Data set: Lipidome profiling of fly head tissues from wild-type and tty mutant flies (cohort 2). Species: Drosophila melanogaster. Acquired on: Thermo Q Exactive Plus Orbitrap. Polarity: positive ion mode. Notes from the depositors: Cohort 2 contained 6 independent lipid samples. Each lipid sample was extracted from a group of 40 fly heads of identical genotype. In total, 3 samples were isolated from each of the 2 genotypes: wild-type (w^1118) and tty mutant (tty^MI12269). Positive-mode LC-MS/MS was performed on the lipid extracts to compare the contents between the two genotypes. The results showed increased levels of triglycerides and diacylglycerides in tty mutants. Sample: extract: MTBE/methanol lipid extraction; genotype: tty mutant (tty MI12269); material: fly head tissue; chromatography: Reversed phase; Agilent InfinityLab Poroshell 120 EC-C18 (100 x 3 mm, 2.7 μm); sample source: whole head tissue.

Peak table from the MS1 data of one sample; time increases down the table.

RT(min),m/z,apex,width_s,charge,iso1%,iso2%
15.37,823.747,4.5e5,6,-,-,-
15.37,472.435,3.6e5,29,-,-,-
15.37,783.588,2.7e5,8,-,-,-
15.37,847.561,2.4e5,9,-,-,-
15.37,308.279,1.5e5,6,-,-,-
15.38,811.482,2.2e5,3,-,-,-
15.39,802.682,1.7e5,3,-,-,-
15.39,374.326,1.4e5,10,-,-,-
15.40,765.668,1.3e6,6,1,20,-
15.40,853.847,2.0e5,8,-,-,-
15.40,812.654,1.9e5,5,-,-,-
15.40,492.412,1.5e5,9,-,-,-
15.40,850.748,3.4e5,19,-,-,-
15.40,745.573,1.6e5,6,-,-,-
15.40,780.618,1.5e5,6,-,-,-
15.41,741.679,8.6e5,3,1,35,-
15.41,769.620,5.2e5,7,-,-,-
15.41,802.653,1.8e5,3,-,-,-
15.41,644.597,1.6e5,9,-,-,-
15.41,934.842,1.5e5,9,-,-,-
15.41,904.887,1.3e5,7,-,-,-
15.42,793.629,7.7e5,9,-,-,-
15.43,799.601,3.4e5,5,-,-,-
15.43,731.606,2.3e5,8,-,-,-
15.43,728.655,1.5e5,3,-,-,-
15.44,858.753,8.9e5,11,1,66,-
15.44,800.674,6.9e5,10,1,56,-
15.44,733.574,4.1e5,8,1,64,-
15.44,800.606,3.2e5,6,-,-,-
15.44,469.415,2.7e5,6,-,-,-
15.44,903.883,2.4e5,7,-,-,-
15.44,368.264,1.7e5,8,-,-,-
15.44,712.043,1.3e5,4,-,-,-
15.45,755.615,1.2e6,9,1,66,-
15.45,431.262,2.2e5,48,-,-,-
15.45,566.912,1.6e5,19,-,-,-
15.47,468.412,1.1e6,11,-,-,-
15.47,811.746,9.0e5,7,-,-,-
15.47,799.748,7.4e5,9,-,-,-
15.47,864.763,6.9e5,15,1,57,-
